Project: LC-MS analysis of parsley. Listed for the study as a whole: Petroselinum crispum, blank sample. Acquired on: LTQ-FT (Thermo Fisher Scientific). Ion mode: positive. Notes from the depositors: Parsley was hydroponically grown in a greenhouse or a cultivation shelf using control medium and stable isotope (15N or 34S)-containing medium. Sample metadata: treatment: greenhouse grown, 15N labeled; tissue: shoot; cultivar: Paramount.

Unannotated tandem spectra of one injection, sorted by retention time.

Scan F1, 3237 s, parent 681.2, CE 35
- short [≤ 15 %]: 286.2 463.2 595.1 663.2
- medium [15–50 %]: 549.1
- tall [> 50 %]: 301.1

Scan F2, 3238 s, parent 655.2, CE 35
- short [≤ 15 %]: 271.0 329.2 395.1 449.3 491.3 636.6
- medium [15–50 %]: 637.3
- tall [> 50 %]: 207.0 287.1 369.0

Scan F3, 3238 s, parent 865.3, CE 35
- short [≤ 15 %]: 415.0 519.2 685.2 703.2 846.9
- tall [> 50 %]: 271.1 433.1

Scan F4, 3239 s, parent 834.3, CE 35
- short [≤ 15 %]: 488.1 652.9
- medium [15–50 %]: 309.0 327.2 435.1 617.4 635.1
- tall [> 50 %]: 453.0 471.0 489.1

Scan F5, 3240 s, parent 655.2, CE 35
- short [≤ 15 %]: 271.2 272.2 273.1 449.2 491.3
- medium [15–50 %]: 329.1 636.9
- tall [> 50 %]: 207.1 287.0 369.1

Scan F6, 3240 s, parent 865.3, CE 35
- short [≤ 15 %]: 415.3 519.1 685.3 702.8 703.4 847.1
- tall [> 50 %]: 271.2 433.0

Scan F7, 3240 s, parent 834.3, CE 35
- short [≤ 15 %]: 434.9 599.2 634.8 635.5
- medium [15–50 %]: 309.1 327.1 617.0
- tall [> 50 %]: 453.1 471.1 489.1

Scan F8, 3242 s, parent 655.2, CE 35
- short [≤ 15 %]: 271.0 449.1 522.3 636.3 637.1
- medium [15–50 %]: 329.2 368.6
- tall [> 50 %]: 207.1 287.1 369.2

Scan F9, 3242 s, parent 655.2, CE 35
- short [≤ 15 %]: 637.4
- medium [15–50 %]: 208.0 329.1 330.1
- tall [> 50 %]: 207.0 287.1 288.1 369.0 370.1 638.2

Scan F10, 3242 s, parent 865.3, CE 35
- short [≤ 15 %]: 313.2 397.1 415.3 519.1 685.2 846.9
- medium [15–50 %]: 703.3
- tall [> 50 %]: 271.1 433.1

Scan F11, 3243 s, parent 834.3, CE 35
- short [≤ 15 %]: 435.1 652.3
- medium [15–50 %]: 309.2 327.1 599.0 617.3 634.9
- tall [> 50 %]: 453.2 471.3 489.0

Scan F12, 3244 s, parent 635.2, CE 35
- short [≤ 15 %]: 387.2 617.2
- medium [15–50 %]: 301.2
- tall [> 50 %]: 255.1 503.0

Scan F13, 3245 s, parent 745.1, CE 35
- short [≤ 15 %]: 433.2 721.2 721.8
- medium [15–50 %]: 271.1
- tall [> 50 %]: 704.0

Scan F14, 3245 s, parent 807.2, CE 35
- short [≤ 15 %]: 433.1 520.1 559.2
- tall [> 50 %]: 271.1 519.1

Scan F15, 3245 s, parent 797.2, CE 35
- short [≤ 15 %]: 433.1 549.2 651.1
- tall [> 50 %]: 271.0 519.1

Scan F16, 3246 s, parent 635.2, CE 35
- short [≤ 15 %]: 387.2
- medium [15–50 %]: 301.2
- tall [> 50 %]: 255.1 503.0

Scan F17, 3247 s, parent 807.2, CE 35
- short [≤ 15 %]: 433.0 559.3
- tall [> 50 %]: 271.1 519.1

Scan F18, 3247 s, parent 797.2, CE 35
- short [≤ 15 %]: 433.1 475.1 549.2 651.3
- tall [> 50 %]: 271.0 519.2

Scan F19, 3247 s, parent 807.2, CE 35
- short [≤ 15 %]: 433.0 434.1 559.2 560.3
- tall [> 50 %]: 271.1 272.0 519.2 520.2

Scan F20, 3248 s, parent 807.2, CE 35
- short [≤ 15 %]: 433.0 559.2
- tall [> 50 %]: 271.1 519.1

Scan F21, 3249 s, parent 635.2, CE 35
- short [≤ 15 %]: 387.2
- medium [15–50 %]: 301.1
- tall [> 50 %]: 255.1 503.0

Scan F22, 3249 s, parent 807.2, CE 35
- short [≤ 15 %]: 433.0 434.1 559.2 560.2
- tall [> 50 %]: 271.0 272.1 519.1 520.1

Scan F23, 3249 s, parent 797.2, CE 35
- short [≤ 15 %]: 433.1 549.2 651.2 711.2
- tall [> 50 %]: 271.1 519.1

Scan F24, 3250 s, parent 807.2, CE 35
- short [≤ 15 %]: 433.1 434.1 559.3 560.3 790.1
- tall [> 50 %]: 271.1 272.1 519.1 520.2

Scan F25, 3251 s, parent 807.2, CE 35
- short [≤ 15 %]: 433.0 434.1 435.1 561.2
- medium [15–50 %]: 273.1
- tall [> 50 %]: 271.0 272.1 519.1 520.1 521.0

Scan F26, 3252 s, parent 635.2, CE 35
- short [≤ 15 %]: 271.1 272.1 301.1 302.1 388.2 618.3
- medium [15–50 %]: 503.1
- tall [> 50 %]: 255.0 256.1 504.2

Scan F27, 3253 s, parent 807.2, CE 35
- short [≤ 15 %]: 433.2 434.0 435.2 561.2
- medium [15–50 %]: 273.1 519.1
- tall [> 50 %]: 271.1 272.1 520.1 521.1

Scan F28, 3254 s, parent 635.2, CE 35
- short [≤ 15 %]: 301.1 302.2 388.1 618.2
- medium [15–50 %]: 271.0 272.1 503.2
- tall [> 50 %]: 255.1 256.1 504.1

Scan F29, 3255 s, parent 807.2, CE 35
- short [≤ 15 %]: 434.1 435.2 561.2 791.3
- medium [15–50 %]: 273.1 519.1
- tall [> 50 %]: 271.1 272.1 520.1 521.1

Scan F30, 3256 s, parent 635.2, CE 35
- short [≤ 15 %]: 302.1 388.1 434.0 503.0 618.2
- medium [15–50 %]: 271.0
- tall [> 50 %]: 255.0 256.1 272.2 504.1

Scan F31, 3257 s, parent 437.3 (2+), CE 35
- medium [15–50 %]: 358.3 411.3 415.3 419.3 455.2 490.3 520.2
- tall [> 50 %]: 402.3 446.1 476.3

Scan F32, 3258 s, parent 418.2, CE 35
- short [≤ 15 %]: 193.4 249.0 256.0 272.2 355.0 389.4
- medium [15–50 %]: 135.0 400.1 401.2
- tall [> 50 %]: 284.0

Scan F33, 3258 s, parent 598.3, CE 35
- medium [15–50 %]: 265.1 351.1 406.3
- tall [> 50 %]: 230.9 249.1 369.1 387.0 389.0 407.1 424.8

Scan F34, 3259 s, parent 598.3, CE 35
- medium [15–50 %]: 231.0 247.2 248.8 302.8 351.3
- tall [> 50 %]: 369.0 387.1 389.1 407.0 424.8

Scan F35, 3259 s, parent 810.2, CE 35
- short [≤ 15 %]: 274.2 436.0 792.3
- medium [15–50 %]: 273.1 519.2
- tall [> 50 %]: 271.1 272.1 520.2 521.1 522.2

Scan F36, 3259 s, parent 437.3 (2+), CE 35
- medium [15–50 %]: 358.2 411.0 415.3 419.2 446.5 455.2 490.3 520.3
- tall [> 50 %]: 402.2 476.3

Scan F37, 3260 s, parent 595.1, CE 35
- short [≤ 15 %]: 353.2 413.2 529.4
- medium [15–50 %]: 301.1 329.1 395.2 463.1
- tall [> 50 %]: 287.1 309.2 577.0

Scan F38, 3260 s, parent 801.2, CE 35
- short [≤ 15 %]: 286.2 783.3
- tall [> 50 %]: 301.1

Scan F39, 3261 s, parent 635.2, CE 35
- medium [15–50 %]: 255.1 433.1 503.1
- tall [> 50 %]: 271.1

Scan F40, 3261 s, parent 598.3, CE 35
- medium [15–50 %]: 249.0 265.3 302.9 351.3 369.3
- tall [> 50 %]: 231.0 386.9 389.0 406.9 424.7

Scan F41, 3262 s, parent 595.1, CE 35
- short [≤ 15 %]: 413.2 449.2 463.1 541.4
- medium [15–50 %]: 301.1 329.2 395.3 577.0
- tall [> 50 %]: 287.0 309.1

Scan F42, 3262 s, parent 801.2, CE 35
- short [≤ 15 %]: 286.0 783.2
- tall [> 50 %]: 301.1

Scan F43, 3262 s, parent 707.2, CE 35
- short [≤ 15 %]: 621.1
- medium [15–50 %]: 519.1
- tall [> 50 %]: 271.1

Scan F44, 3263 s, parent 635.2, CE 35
- short [≤ 15 %]: 255.1 503.1
- medium [15–50 %]: 433.1
- tall [> 50 %]: 271.1

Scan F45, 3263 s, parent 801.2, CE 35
- short [≤ 15 %]: 286.1 783.3
- tall [> 50 %]: 301.1

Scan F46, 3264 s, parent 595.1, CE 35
- short [≤ 15 %]: 353.1 431.2 541.2
- medium [15–50 %]: 301.1 329.1 395.1 463.0 577.1
- tall [> 50 %]: 287.1 309.1

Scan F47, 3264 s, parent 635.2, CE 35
- short [≤ 15 %]: 255.0 256.1 433.2 504.1
- medium [15–50 %]: 434.1
- tall [> 50 %]: 271.0 272.0

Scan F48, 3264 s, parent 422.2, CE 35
- short [≤ 15 %]: 144.9 162.9 233.1 405.3
- medium [15–50 %]: 268.4 363.2 378.1 404.1
- tall [> 50 %]: 269.0 413.1

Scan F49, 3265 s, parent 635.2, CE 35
- short [≤ 15 %]: 255.1 503.1
- medium [15–50 %]: 433.1
- tall [> 50 %]: 271.1

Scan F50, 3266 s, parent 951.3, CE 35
- short [≤ 15 %]: 271.3 349.3 361.4 642.7 685.0 703.4 765.3 801.2
- tall [> 50 %]: 519.1 933.1

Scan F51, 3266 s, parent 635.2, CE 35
- short [≤ 15 %]: 255.1 256.1 433.1 504.2
- medium [15–50 %]: 434.1
- tall [> 50 %]: 271.1 272.1

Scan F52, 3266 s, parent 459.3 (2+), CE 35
- medium [15–50 %]: 177.0 383.2 410.8 422.8 490.3 534.5 578.4
- tall [> 50 %]: 267.3 441.3 446.3

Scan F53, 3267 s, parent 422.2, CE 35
- short [≤ 15 %]: 141.0 145.1 163.0 245.2 289.1 381.6 405.3
- medium [15–50 %]: 404.2 413.3
- tall [> 50 %]: 268.7

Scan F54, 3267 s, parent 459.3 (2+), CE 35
- medium [15–50 %]: 177.2 267.2 383.1 411.2 476.3
- tall [> 50 %]: 402.2 441.3 446.3 490.3 534.3

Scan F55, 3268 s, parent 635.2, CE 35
- short [≤ 15 %]: 255.1 256.2 433.3 474.3 504.1 618.1
- medium [15–50 %]: 434.2
- tall [> 50 %]: 271.0 272.1

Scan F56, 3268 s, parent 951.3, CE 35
- short [≤ 15 %]: 301.1 433.2 633.2 641.5 756.0 771.3 919.3
- medium [15–50 %]: 271.1
- tall [> 50 %]: 519.1 933.2

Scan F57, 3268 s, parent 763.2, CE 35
- short [≤ 15 %]: 433.1 475.2 515.2 745.3
- medium [15–50 %]: 271.0
- tall [> 50 %]: 519.1

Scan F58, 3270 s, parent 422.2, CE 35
- medium [15–50 %]: 207.1 290.1 348.5 378.0 380.1 394.5 405.2
- tall [> 50 %]: 268.8 404.3 413.1

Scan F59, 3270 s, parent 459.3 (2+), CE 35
- medium [15–50 %]: 367.0 411.1 441.3 476.2 499.1 520.3 534.3
- tall [> 50 %]: 402.3 446.2 490.3

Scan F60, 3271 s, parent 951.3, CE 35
- short [≤ 15 %]: 379.2 385.7 685.4
- medium [15–50 %]: 271.2 789.0 907.3 935.8
- tall [> 50 %]: 519.2 932.6 933.3

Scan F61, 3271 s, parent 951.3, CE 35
- medium [15–50 %]: 520.7 773.3 791.3 801.2 869.1 931.5 934.7
- tall [> 50 %]: 453.2 917.2 935.4

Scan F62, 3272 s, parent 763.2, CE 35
- short [≤ 15 %]: 433.2 515.3 745.3
- medium [15–50 %]: 271.1
- tall [> 50 %]: 519.1

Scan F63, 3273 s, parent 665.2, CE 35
- short [≤ 15 %]: 447.0 489.1 579.1 647.1
- medium [15–50 %]: 533.2
- tall [> 50 %]: 285.1

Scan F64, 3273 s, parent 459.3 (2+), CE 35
- medium [15–50 %]: 411.1 441.2 499.2 534.2 564.4
- tall [> 50 %]: 402.2 446.2 476.3 490.3 520.4

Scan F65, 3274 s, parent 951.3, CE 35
- medium [15–50 %]: 435.4 453.4 520.1 773.0 773.6 791.6 801.3 916.6
- tall [> 50 %]: 934.8 937.4

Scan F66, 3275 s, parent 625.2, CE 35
- short [≤ 15 %]: 321.1 581.4 589.2
- medium [15–50 %]: 177.0 329.1 395.1 606.6 607.3
- tall [> 50 %]: 287.1 339.1

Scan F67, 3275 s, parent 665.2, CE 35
- short [≤ 15 %]: 447.2 579.1
- medium [15–50 %]: 533.1
- tall [> 50 %]: 285.1

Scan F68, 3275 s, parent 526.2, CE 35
- short [≤ 15 %]: 165.0 271.1 482.6 491.3 498.9
- medium [15–50 %]: 344.1 345.0 508.1
- tall [> 50 %]: 309.0

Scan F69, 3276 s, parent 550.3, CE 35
- short [≤ 15 %]: 203.1 463.3 497.1 514.6 533.2
- medium [15–50 %]: 464.0 532.0
- tall [> 50 %]: 301.1 302.2

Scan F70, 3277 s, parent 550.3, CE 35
- short [≤ 15 %]: 203.1 463.3 496.9 506.3 514.4 541.7
- medium [15–50 %]: 464.0 532.1
- tall [> 50 %]: 301.1 302.1

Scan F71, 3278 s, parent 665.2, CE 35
- short [≤ 15 %]: 447.2 489.1 579.2
- medium [15–50 %]: 533.2
- tall [> 50 %]: 285.1

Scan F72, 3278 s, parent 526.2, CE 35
- short [≤ 15 %]: 165.1 271.3 380.1 482.5 491.3 509.1 515.4
- medium [15–50 %]: 344.6 508.3
- tall [> 50 %]: 309.1

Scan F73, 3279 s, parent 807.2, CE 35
- short [≤ 15 %]: 433.1 559.3
- tall [> 50 %]: 271.0 519.1

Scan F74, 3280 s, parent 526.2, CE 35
- short [≤ 15 %]: 271.0 362.0 482.2 491.1 509.1
- medium [15–50 %]: 165.0 344.0 344.9 508.3
- tall [> 50 %]: 309.1

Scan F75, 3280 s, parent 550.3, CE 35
- short [≤ 15 %]: 462.9 505.5 514.6 534.4
- medium [15–50 %]: 203.2 464.1 497.2 531.8
- tall [> 50 %]: 301.1 302.1

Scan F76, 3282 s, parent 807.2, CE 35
- short [≤ 15 %]: 433.1
- medium [15–50 %]: 559.2
- tall [> 50 %]: 271.1 519.1

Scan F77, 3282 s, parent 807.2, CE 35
- short [≤ 15 %]: 434.1 559.2 790.2
- medium [15–50 %]: 560.2
- tall [> 50 %]: 271.1 272.1 519.0 520.1

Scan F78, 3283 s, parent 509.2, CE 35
- medium [15–50 %]: 289.1 418.9 451.2 463.4 467.4 481.1 486.9 499.8
- tall [> 50 %]: 465.1 491.3

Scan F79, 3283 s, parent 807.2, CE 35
- medium [15–50 %]: 559.2
- tall [> 50 %]: 271.1 519.1

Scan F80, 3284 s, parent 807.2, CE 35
- short [≤ 15 %]: 559.2 790.0
- medium [15–50 %]: 560.2
- tall [> 50 %]: 271.0 272.1 519.0 520.1

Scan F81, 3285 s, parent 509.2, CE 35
- medium [15–50 %]: 289.0 301.1 335.2 343.0 351.2 388.9 449.2 451.3 465.6
- tall [> 50 %]: 491.2

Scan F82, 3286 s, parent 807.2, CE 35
- short [≤ 15 %]: 559.2
- medium [15–50 %]: 560.2
- tall [> 50 %]: 271.1 272.1 519.1 520.1

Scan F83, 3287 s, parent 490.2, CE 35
- short [≤ 15 %]: 146.9 191.1 308.9 318.2 327.3 446.7 449.3 462.3
- medium [15–50 %]: 472.6
- tall [> 50 %]: 473.3

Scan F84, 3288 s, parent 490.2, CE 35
- short [≤ 15 %]: 291.9 308.9 386.2 427.9 455.4 471.5 475.3
- medium [15–50 %]: 449.1 472.5
- tall [> 50 %]: 473.2

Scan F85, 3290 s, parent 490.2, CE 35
- short [≤ 15 %]: 279.1 309.1 376.4 409.4 427.1 446.9 471.4 475.3
- medium [15–50 %]: 472.3
- tall [> 50 %]: 473.2

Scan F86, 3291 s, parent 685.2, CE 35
- short [≤ 15 %]: 351.0 433.0 479.2 666.1
- medium [15–50 %]: 359.1 667.2
- tall [> 50 %]: 207.0 271.1 317.1 369.1

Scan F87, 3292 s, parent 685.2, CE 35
- short [≤ 15 %]: 359.1 425.2 433.1 479.2 666.1
- medium [15–50 %]: 667.1
- tall [> 50 %]: 207.1 271.2 317.1 369.0

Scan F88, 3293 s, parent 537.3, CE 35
- short [≤ 15 %]: 379.2 496.0 501.2 520.4
- medium [15–50 %]: 289.1 359.2 493.2 500.6 537.3
- tall [> 50 %]: 519.0

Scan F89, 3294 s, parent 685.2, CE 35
- short [≤ 15 %]: 351.1 359.1 433.0 479.2 666.2
- medium [15–50 %]: 667.2
- tall [> 50 %]: 207.0 271.1 317.2 369.0

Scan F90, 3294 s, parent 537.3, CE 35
- short [≤ 15 %]: 483.8 491.2
- medium [15–50 %]: 289.2 421.1 469.0 475.2 482.7 489.1 500.8
- tall [> 50 %]: 519.2

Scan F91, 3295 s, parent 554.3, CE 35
- short [≤ 15 %]: 253.0 271.2 289.1 487.8 526.7
- medium [15–50 %]: 500.8 536.4 537.1
- tall [> 50 %]: 518.9

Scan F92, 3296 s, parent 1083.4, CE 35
- short [≤ 15 %]: 475.3 655.4 681.0 902.9 1039.3
- medium [15–50 %]: 433.1 673.2 1065.1
- tall [> 50 %]: 519.2 921.3

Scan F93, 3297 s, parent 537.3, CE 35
- medium [15–50 %]: 270.8 289.3 337.3 413.3 462.9 465.1 493.4 501.4 520.2
- tall [> 50 %]: 519.0

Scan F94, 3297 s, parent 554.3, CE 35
- short [≤ 15 %]: 271.1 483.2 501.0
- medium [15–50 %]: 289.1 536.5 537.1
- tall [> 50 %]: 518.9

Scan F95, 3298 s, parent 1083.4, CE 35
- short [≤ 15 %]: 637.5 681.2 875.4 1065.1
- medium [15–50 %]: 433.1 673.4 835.3 920.7
- tall [> 50 %]: 519.2 921.4

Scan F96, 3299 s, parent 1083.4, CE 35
- short [≤ 15 %]: 528.5 663.4 922.9 1002.4 1066.3
- medium [15–50 %]: 519.1 520.0 836.0
- tall [> 50 %]: 921.4 922.1

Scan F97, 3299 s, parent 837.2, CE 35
- short [≤ 15 %]: 258.1 286.1 463.1 589.2 819.3
- tall [> 50 %]: 301.1 549.1

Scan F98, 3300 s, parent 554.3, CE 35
- short [≤ 15 %]: 271.0 482.8 525.4 535.6
- medium [15–50 %]: 289.0 500.8 518.5 536.3
- tall [> 50 %]: 519.1 537.1

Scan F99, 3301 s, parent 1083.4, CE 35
- short [≤ 15 %]: 385.6 673.3 681.2 817.3 835.2 1065.4
- medium [15–50 %]: 433.0 519.1
- tall [> 50 %]: 921.3

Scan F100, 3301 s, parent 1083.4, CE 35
- short [≤ 15 %]: 682.4
- medium [15–50 %]: 433.0 520.4 656.3 673.5 903.8 921.1 1066.4
- tall [> 50 %]: 519.3 922.2
